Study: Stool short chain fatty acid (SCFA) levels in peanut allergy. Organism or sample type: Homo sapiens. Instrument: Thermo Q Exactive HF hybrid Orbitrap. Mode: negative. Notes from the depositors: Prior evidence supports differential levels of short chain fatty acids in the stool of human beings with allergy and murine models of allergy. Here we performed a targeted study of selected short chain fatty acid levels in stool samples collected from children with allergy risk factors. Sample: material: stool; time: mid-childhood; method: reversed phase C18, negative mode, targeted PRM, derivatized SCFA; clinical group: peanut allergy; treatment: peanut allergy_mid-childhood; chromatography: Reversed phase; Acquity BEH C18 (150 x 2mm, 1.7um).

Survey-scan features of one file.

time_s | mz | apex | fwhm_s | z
607 | 461.0079 | 5.8e3 | 3 | -
608 | 248.0803 | 7.2e3 | 3 | -
608 | 443.8663 | 6.8e3 | 2 | -
608 | 347.0137 | 7.4e3 | 2 | -
608 | 415.0017 | 6.0e3 | 3 | -
608 | 230.9091 | 9.0e3 | 5 | -
608 | 313.0325 | 9.0e3 | 6 | -
608 | 406.0210 | 7.4e3 | 12 | -
608 | 174.9979 | 7.3e3 | 4 | -
608 | 179.0121 | 6.7e3 | 2 | -
608 | 229.1447 | 1.9e4 | 4 | -
608 | 356.8314 | 7.8e3 | 6 | -
608 | 352.9886 | 7.5e3 | 7 | -
608 | 176.9516 | 7.3e3 | 3 | -
608 | 185.0028 | 6.5e3 | 2 | -
608 | 158.8925 | 6.0e3 | 2 | -
609 | 169.0865 | 9.8e3 | 8 | -
609 | 317.0034 | 8.8e3 | 3 | -
609 | 483.0097 | 8.4e3 | 9 | -
609 | 362.9417 | 6.7e3 | 2 | -
609 | 291.0278 | 8.1e3 | 9 | -
609 | 224.9793 | 7.6e3 | 6 | -
609 | 160.8415 | 6.6e3 | 7 | -
609 | 479.0346 | 6.3e3 | 5 | -
609 | 154.9956 | 7.4e3 | 8 | -
609 | 180.9914 | 6.9e3 | 4 | -
609 | 189.8887 | 6.2e3 | 3 | -
609 | 162.8385 | 8.8e3 | 4 | -
609 | 209.9189 | 8.2e3 | 11 | -
609 | 311.8341 | 7.6e3 | 5 | -
609 | 265.0310 | 7.2e3 | 2 | -
609 | 217.8540 | 6.8e3 | 2 | -
609 | 405.0011 | 6.0e3 | 3 | -
609 | 361.0141 | 5.6e3 | 1 | -
610 | 301.0584 | 1.0e4 | 2 | -
610 | 329.0437 | 6.3e3 | 5 | -
610 | 236.9993 | 9.5e3 | 56 | -
610 | 398.9905 | 9.4e3 | 7 | -
610 | 245.0050 | 8.2e3 | 15 | -
610 | 287.9062 | 7.5e3 | 5 | -
610 | 404.9812 | 6.9e3 | 4 | -
610 | 366.9841 | 6.8e3 | 3 | -
610 | 237.1134 | 8.6e3 | 3 | -
610 | 228.9637 | 6.9e3 | 3 | -
610 | 325.0298 | 6.8e3 | 5 | -
610 | 322.8875 | 8.1e3 | 4 | -
610 | 199.0022 | 7.1e3 | 1 | -
610 | 256.1922 | 7.1e3 | 2 | -
611 | 208.9842 | 1.1e4 | 8 | -
611 | 429.0178 | 8.5e3 | 3 | -
611 | 423.2876 | 8.0e3 | 2 | -
611 | 321.0385 | 7.3e3 | 5 | -
611 | 165.0551 | 1.1e4 | 10 | -
611 | 417.0379 | 8.2e3 | 10 | -
611 | 364.8786 | 8.1e3 | 3 | -
611 | 219.0450 | 7.2e3 | 10 | -
611 | 205.0870 | 1.2e4 | 6 | -
611 | 318.8756 | 6.3e3 | 2 | -
611 | 273.9189 | 7.6e3 | 8 | -
611 | 267.9093 | 7.5e3 | 6 | -
611 | 397.0113 | 7.2e3 | 1 | -
611 | 409.0314 | 7.0e3 | 3 | -
612 | 254.9901 | 8.8e3 | 10 | -
612 | 275.0128 | 7.8e3 | 6 | -
612 | 425.0264 | 6.7e3 | 4 | -
612 | 279.0267 | 6.7e3 | 5 | -
612 | 269.0534 | 9.2e3 | 3 | -
612 | 282.9543 | 7.3e3 | 5 | -
612 | 174.9259 | 6.9e3 | 2 | -
612 | 326.0168 | 6.6e3 | 5 | -
612 | 271.0380 | 6.5e3 | 3 | -
612 | 471.0101 | 6.8e3 | 2 | -
612 | 379.0047 | 6.8e3 | 2 | -
612 | 185.0028 | 6.5e3 | 3 | -
613 | 443.0171 | 1.0e4 | 43 | -
613 | 152.9962 | 9.2e3 | 27 | -
613 | 230.9091 | 8.3e3 | 14 | -
613 | 209.9190 | 6.9e3 | 3 | -
613 | 199.0001 | 6.5e3 | 2 | -
613 | 184.8953 | 6.7e3 | 2 | -
613 | 212.9972 | 7.7e3 | 3 | -
613 | 239.0148 | 9.6e3 | 78 | -
613 | 170.9870 | 9.2e3 | 10 | -
613 | 257.0258 | 8.2e3 | 3 | -
613 | 259.9342 | 7.3e3 | 6 | -
614 | 345.0387 | 8.1e3 | 10 | -
614 | 229.9012 | 7.7e3 | 5 | -
614 | 415.0585 | 7.1e3 | 5 | -
614 | 199.0022 | 6.8e3 | 2 | -
614 | 436.9876 | 6.4e3 | 2 | -
614 | 365.1411 | 8.4e3 | 11 | -
614 | 475.0233 | 6.7e3 | 3 | -
614 | 161.0351 | 2.7e4 | 3 | -
614 | 338.1922 | 2.3e4 | 3 | -
614 | 285.0372 | 9.3e3 | 8 | -
614 | 262.8517 | 8.7e3 | 7 | -
614 | 237.9250 | 8.5e3 | 7 | -
614 | 392.0056 | 7.7e3 | 3 | -
614 | 153.8679 | 6.1e3 | 2 | -
614 | 335.1733 | 1.5e4 | 3 | -
614 | 203.0136 | 7.4e3 | 7 | -
614 | 311.8341 | 7.2e3 | 2 | -
614 | 362.9418 | 6.5e3 | 2 | -
615 | 174.9970 | 9.2e3 | 13 | -
615 | 166.0140 | 8.0e3 | 12 | -
615 | 394.9769 | 6.8e3 | 4 | -
615 | 298.8879 | 6.5e3 | 3 | -
615 | 217.9630 | 1.6e4 | 3 | -
615 | 235.8621 | 1.5e4 | 43 | -
615 | 247.9241 | 7.7e3 | 8 | -
615 | 161.9130 | 6.7e3 | 4 | -
615 | 396.9950 | 6.4e3 | 3 | -
615 | 398.9906 | 1.0e4 | 9 | -
615 | 196.9468 | 9.6e3 | 71 | -
615 | 174.9146 | 7.8e3 | 4 | -
615 | 185.0275 | 7.6e3 | 6 | -
615 | 243.9472 | 7.6e3 | 6 | -
615 | 315.0586 | 8.3e3 | 2 | -
615 | 425.0265 | 8.2e3 | 6 | -
615 | 207.0049 | 7.5e3 | 3 | -
615 | 219.8455 | 7.2e3 | 3 | -
615 | 415.0420 | 6.8e3 | 3 | -
615 | 430.9970 | 6.7e3 | 5 | -
615 | 436.8782 | 6.0e3 | 2 | -
616 | 262.9958 | 1.5e4 | 20 | -
616 | 328.9875 | 9.0e3 | 6 | -
616 | 151.0394 | 8.3e3 | 7 | -
616 | 322.9939 | 8.1e3 | 6 | -
616 | 443.8664 | 7.2e3 | 7 | -
616 | 392.0055 | 6.2e3 | 2 | -
616 | 192.9891 | 9.8e3 | 69 | -
616 | 185.0028 | 8.4e3 | 4 | -
616 | 313.0326 | 7.5e3 | 11 | -
616 | 434.9916 | 7.3e3 | 2 | -
616 | 196.9841 | 7.1e3 | 5 | -
616 | 466.9984 | 6.8e3 | 6 | -
616 | 243.0064 | 2.6e4 | 21 | -
616 | 318.0930 | 1.7e4 | 3 | -
616 | 187.0185 | 8.8e3 | 27 | -
616 | 150.9462 | 7.3e3 | 14 | -
616 | 367.0241 | 7.0e3 | 2 | -
616 | 366.9843 | 6.8e3 | 3 | -
617 | 315.0743 | 1.0e4 | 2 | -
617 | 258.9164 | 9.0e3 | 13 | -
617 | 397.0109 | 9.0e3 | 7 | -
617 | 172.8297 | 8.9e3 | 30 | -
617 | 267.9093 | 8.1e3 | 10 | -
617 | 282.9542 | 8.0e3 | 6 | -
617 | 327.9746 | 6.5e3 | 6 | -
617 | 393.0002 | 6.3e3 | 2 | -
617 | 187.9415 | 7.3e3 | 5 | -
617 | 372.9949 | 7.0e3 | 4 | -
617 | 224.9214 | 6.5e3 | 3 | -
617 | 298.0018 | 1.2e4 | 6 | -
617 | 311.8341 | 8.1e3 | 9 | -
617 | 259.9342 | 6.7e3 | 2 | -
617 | 213.1041 | 6.6e3 | 10 | -
618 | 323.1156 | 1.5e4 | 2 | -
618 | 388.9865 | 9.7e3 | 34 | -
618 | 429.0179 | 7.8e3 | 6 | -
618 | 242.9898 | 6.4e3 | 3 | -
618 | 286.9766 | 1.8e4 | 12 | -
618 | 235.9905 | 1.4e4 | 20 | -
618 | 461.0442 | 7.7e3 | 10 | -
618 | 247.0203 | 8.5e3 | 13 | -
618 | 329.0436 | 7.8e3 | 10 | -
618 | 352.9887 | 6.5e3 | 4 | -
619 | 216.9373 | 8.4e3 | 7 | -
619 | 349.0499 | 7.9e3 | 4 | -
619 | 415.0016 | 7.6e3 | 5 | -
619 | 228.9638 | 6.8e3 | 3 | -
619 | 459.0483 | 6.6e3 | 2 | -
619 | 208.0727 | 6.6e3 | 6 | -
619 | 360.9936 | 6.1e3 | 3 | -
619 | 164.9283 | 1.2e4 | 8 | -
619 | 365.0449 | 8.9e3 | 23 | -
619 | 393.0203 | 8.5e3 | 6 | -
619 | 253.1449 | 1.1e4 | 3 | -
619 | 212.9978 | 9.4e3 | 9 | -
619 | 166.9264 | 8.8e3 | 4 | -
619 | 287.9061 | 6.6e3 | 2 | -
619 | 305.0033 | 8.2e3 | 3 | -
619 | 217.0094 | 7.7e3 | 4 | -
619 | 153.8679 | 6.5e3 | 5 | -
619 | 184.8952 | 6.5e3 | 3 | -
620 | 271.0380 | 7.3e3 | 8 | -
620 | 176.9516 | 6.3e3 | 3 | -
620 | 309.0180 | 7.7e3 | 11 | -
620 | 217.8540 | 7.2e3 | 4 | -
620 | 362.9418 | 7.1e3 | 8 | -
620 | 187.9415 | 5.8e3 | 2 | -
620 | 261.9192 | 8.1e3 | 2 | -
620 | 324.9895 | 6.3e3 | 2 | -
621 | 197.0029 | 1.5e4 | 15 | -
621 | 377.0248 | 7.9e3 | 5 | -
621 | 236.9794 | 7.7e3 | 3 | -
621 | 406.0209 | 7.0e3 | 4 | -
621 | 322.9778 | 1.0e4 | 6 | -
621 | 242.8750 | 7.5e3 | 4 | -
621 | 232.9448 | 7.3e3 | 3 | -
621 | 461.0078 | 6.7e3 | 6 | -
621 | 285.0012 | 1.0e4 | 18 | -
621 | 317.0033 | 9.6e3 | 24 | -
621 | 267.0102 | 9.4e3 | 43 | -
621 | 285.0372 | 8.5e3 | 11 | -
621 | 466.9983 | 7.1e3 | 2 | -
621 | 249.9642 | 6.0e3 | 2 | -
621 | 199.1338 | 2.0e4 | 9 | -
621 | 345.0189 | 9.8e3 | 32 | -
621 | 317.8309 | 9.7e3 | 51 | -
621 | 356.9799 | 6.8e3 | 3 | -
621 | 214.9937 | 6.5e3 | 2 | -
622 | 173.1179 | 1.8e4 | 5 | -
622 | 170.9870 | 1.1e4 | 18 | -
622 | 293.1800 | 6.9e3 | 3 | -
622 | 248.9997 | 6.7e3 | 6 | -
622 | 199.0001 | 5.7e3 | 2 | -
622 | 379.0808 | 1.2e4 | 2 | -
622 | 404.9812 | 9.3e3 | 21 | -
622 | 415.0582 | 8.2e3 | 12 | -
622 | 224.9957 | 7.5e3 | 9 | -
622 | 257.0257 | 6.9e3 | 3 | -
622 | 209.9189 | 6.7e3 | 2 | -
622 | 289.0327 | 8.7e3 | 2 | -
623 | 305.0077 | 2.3e4 | 12 | -
623 | 295.0219 | 1.0e4 | 22 | -
623 | 229.9012 | 7.4e3 | 5 | -
623 | 219.8455 | 7.3e3 | 7 | -
623 | 356.8314 | 7.0e3 | 6 | -
623 | 311.0138 | 2.1e4 | 28 | -
623 | 245.0051 | 6.9e3 | 2 | -
623 | 299.0169 | 9.7e3 | 26 | -
623 | 434.9918 | 8.1e3 | 6 | -
623 | 163.9408 | 7.7e3 | 11 | -
623 | 196.9547 | 7.0e3 | 2 | -
623 | 234.9345 | 6.1e3 | 3 | -
624 | 306.9869 | 9.2e3 | 7 | -
624 | 477.0389 | 8.4e3 | 17 | -
624 | 443.8662 | 7.2e3 | 2 | -
624 | 237.9251 | 6.9e3 | 4 | -
624 | 409.0311 | 6.0e3 | 5 | -
624 | 235.0979 | 1.5e4 | 3 | -
624 | 207.0050 | 7.4e3 | 10 | -
624 | 471.0100 | 6.4e3 | 3 | -
624 | 399.0270 | 9.0e3 | 38 | -
624 | 304.9152 | 7.6e3 | 13 | -
624 | 273.9189 | 7.1e3 | 10 | -
624 | 469.0143 | 5.9e3 | 2 | -
624 | 200.9194 | 5.7e3 | 2 | -
624 | 424.0118 | 7.8e3 | 3 | -
624 | 379.0047 | 7.7e3 | 6 | -
624 | 219.0451 | 7.5e3 | 9 | -
624 | 230.9887 | 6.9e3 | 3 | -
624 | 360.9940 | 6.5e3 | 2 | -
625 | 185.0275 | 7.5e3 | 6 | -
625 | 367.0604 | 9.6e3 | 12 | -
625 | 417.0379 | 8.2e3 | 16 | -
625 | 338.9887 | 9.5e3 | 8 | -
625 | 186.9985 | 9.0e3 | 5 | -
625 | 184.8894 | 8.5e3 | 33 | -
625 | 322.8875 | 7.5e3 | 7 | -
625 | 174.9977 | 7.5e3 | 5 | -
625 | 151.0393 | 6.7e3 | 4 | -
625 | 174.9141 | 6.7e3 | 10 | -
625 | 219.8626 | 5.9e3 | 3 | -
626 | 334.1213 | 2.3e4 | 3 | -
626 | 415.0018 | 8.1e3 | 3 | -
626 | 302.8996 | 7.9e3 | 8 | -
626 | 429.0176 | 7.5e3 | 5 | -
626 | 352.9887 | 6.3e3 | 3 | -
626 | 331.0593 | 7.4e3 | 1 | -
626 | 461.0078 | 6.8e3 | 10 | -
626 | 457.0327 | 8.0e3 | 3 | -
626 | 161.9130 | 7.0e3 | 6 | -
626 | 221.9029 | 6.6e3 | 3 | -
626 | 461.0442 | 7.9e3 | 9 | -
626 | 212.9979 | 7.7e3 | 3 | -
626 | 407.0156 | 7.0e3 | 4 | -
626 | 364.8786 | 6.4e3 | 2 | -
626 | 221.0820 | 5.8e3 | 2 | -
627 | 447.1282 | 1.2e4 | 2 | -
627 | 180.8992 | 6.2e3 | 3 | -
627 | 429.0013 | 9.0e3 | 7 | -
627 | 377.0249 | 8.1e3 | 5 | -
627 | 237.9249 | 7.4e3 | 3 | -
627 | 285.0012 | 7.4e3 | 3 | -
627 | 251.0151 | 7.2e3 | 3 | -
627 | 271.0380 | 6.8e3 | 2 | -
627 | 447.0085 | 6.6e3 | 3 | -
628 | 166.0140 | 7.4e3 | 8 | -
628 | 209.9189 | 7.1e3 | 2 | -
628 | 243.9473 | 5.9e3 | 3 | -
628 | 224.9957 | 5.8e3 | 2 | -
628 | 155.8735 | 8.2e3 | 2 | -
628 | 245.0049 | 6.4e3 | 3 | -
628 | 499.0046 | 6.1e3 | 3 | -
628 | 211.0187 | 9.1e3 | 12 | -
628 | 193.9265 | 8.4e3 | 16 | -
628 | 267.9093 | 7.1e3 | 3 | -
628 | 306.9869 | 7.0e3 | 3 | -
629 | 322.9942 | 8.4e3 | 18 | -
629 | 275.0127 | 8.2e3 | 14 | -
629 | 425.0265 | 8.9e3 | 17 | -
629 | 229.8745 | 8.1e3 | 8 | -
629 | 362.9705 | 7.9e3 | 3 | -
629 | 230.9091 | 7.8e3 | 5 | -
629 | 424.0118 | 7.3e3 | 3 | -
629 | 344.9959 | 1.3e4 | 29 | -
629 | 345.0388 | 8.6e3 | 15 | -
629 | 187.8885 | 8.3e3 | 13 | -
629 | 434.9919 | 7.6e3 | 3 | -
629 | 187.9415 | 7.6e3 | 7 | -
629 | 212.9981 | 7.2e3 | 2 | -
629 | 200.9194 | 6.4e3 | 2 | -
629 | 449.0440 | 6.7e3 | 2 | -
630 | 373.0455 | 1.2e4 | 2 | -
630 | 327.0088 | 9.6e3 | 7 | -
630 | 299.0170 | 7.3e3 | 3 | -
630 | 377.0452 | 7.8e3 | 9 | -
630 | 209.9189 | 7.5e3 | 3 | -
630 | 407.0156 | 6.9e3 | 2 | -
630 | 291.0277 | 7.6e3 | 6 | -
631 | 289.1063 | 9.7e3 | 3 | -
631 | 232.9353 | 8.4e3 | 9 | -
631 | 466.9983 | 7.8e3 | 12 | -
631 | 257.9194 | 7.7e3 | 3 | -
631 | 393.0002 | 7.5e3 | 3 | -
631 | 262.9958 | 1.3e4 | 25 | -
631 | 159.9812 | 8.5e3 | 24 | -
631 | 251.0316 | 8.3e3 | 3 | -
631 | 242.8750 | 7.1e3 | 3 | -
631 | 161.9130 | 6.9e3 | 2 | -
631 | 234.9838 | 1.1e4 | 43 | -
631 | 166.9263 | 9.5e3 | 13 | -
631 | 221.1184 | 8.3e3 | 3 | -
631 | 155.8735 | 7.4e3 | 3 | -
632 | 237.9250 | 8.7e3 | 1 | -
632 | 419.3120 | 7.3e3 | 6 | -
632 | 477.0188 | 7.0e3 | 1 | -
632 | 242.9898 | 6.8e3 | 5 | -
632 | 322.8875 | 6.1e3 | 2 | -
632 | 271.0380 | 5.7e3 | 2 | -
632 | 245.0051 | 8.4e3 | 3 | -
632 | 315.0645 | 7.8e3 | 6 | -
632 | 216.9929 | 6.9e3 | 2 | -
633 | 164.9283 | 9.4e3 | 4 | -
633 | 248.9999 | 8.3e3 | 6 | -
633 | 398.9905 | 8.2e3 | 12 | -
633 | 356.8313 | 7.2e3 | 5 | -
633 | 362.9417 | 6.5e3 | 2 | -
633 | 279.0267 | 7.0e3 | 2 | -
633 | 327.9745 | 6.4e3 | 1 | -
633 | 264.0995 | 1.3e4 | 3 | -
633 | 237.9250 | 8.1e3 | 2 | -
633 | 285.0372 | 7.5e3 | 2 | -
633 | 258.9164 | 8.0e3 | 6 | -
633 | 187.9415 | 7.6e3 | 5 | -
633 | 282.9543 | 7.3e3 | 2 | -
633 | 163.9408 | 6.7e3 | 3 | -
633 | 254.8925 | 6.4e3 | 4 | -
634 | 306.9825 | 1.0e4 | 5 | -
634 | 185.0274 | 9.0e3 | 14 | -
634 | 212.9968 | 7.5e3 | 4 | -
634 | 287.1225 | 7.3e3 | 3 | -
634 | 393.0203 | 8.8e3 | 21 | -
634 | 291.2012 | 8.1e3 | 2 | -
634 | 475.0231 | 8.1e3 | 9 | -
634 | 369.1576 | 1.7e4 | 2 | -
634 | 232.9448 | 7.3e3 | 12 | -
635 | 217.8540 | 8.4e3 | 9 | -
635 | 285.0013 | 7.1e3 | 7 | -
635 | 331.0594 | 6.0e3 | 3 | -
635 | 243.9472 | 5.9e3 | 2 | -
635 | 372.1765 | 2.1e4 | 4 | -
635 | 220.9844 | 1.5e4 | 9 | -
635 | 405.0014 | 8.7e3 | 6 | -
635 | 150.9461 | 7.0e3 | 4 | -
635 | 166.0140 | 6.6e3 | 1 | -
635 | 361.0135 | 6.4e3 | 2 | -
635 | 216.9930 | 9.7e3 | 2 | -
635 | 251.0316 | 7.5e3 | 3 | -
635 | 230.9091 | 7.5e3 | 3 | -
635 | 236.9993 | 7.4e3 | 4 | -
635 | 434.9920 | 7.0e3 | 6 | -
635 | 251.0151 | 6.9e3 | 8 | -
635 | 257.0257 | 6.8e3 | 7 | -
635 | 273.9189 | 6.6e3 | 3 | -
635 | 305.1190 | 1.9e4 | 3 | -
635 | 270.0890 | 1.9e4 | 3 | -
635 | 174.9982 | 1.0e4 | 6 | -
635 | 195.0048 | 8.9e3 | 9 | -
635 | 329.0437 | 8.1e3 | 14 | -
635 | 318.8756 | 6.6e3 | 3 | -
635 | 229.9012 | 6.0e3 | 3 | -
636 | 152.9962 | 7.6e3 | 4 | -
636 | 174.9145 | 7.3e3 | 4 | -
636 | 298.0471 | 1.0e4 | 2 | -
636 | 311.8341 | 8.2e3 | 15 | -
636 | 302.8996 | 8.1e3 | 7 | -
636 | 209.9189 | 6.0e3 | 3 | -
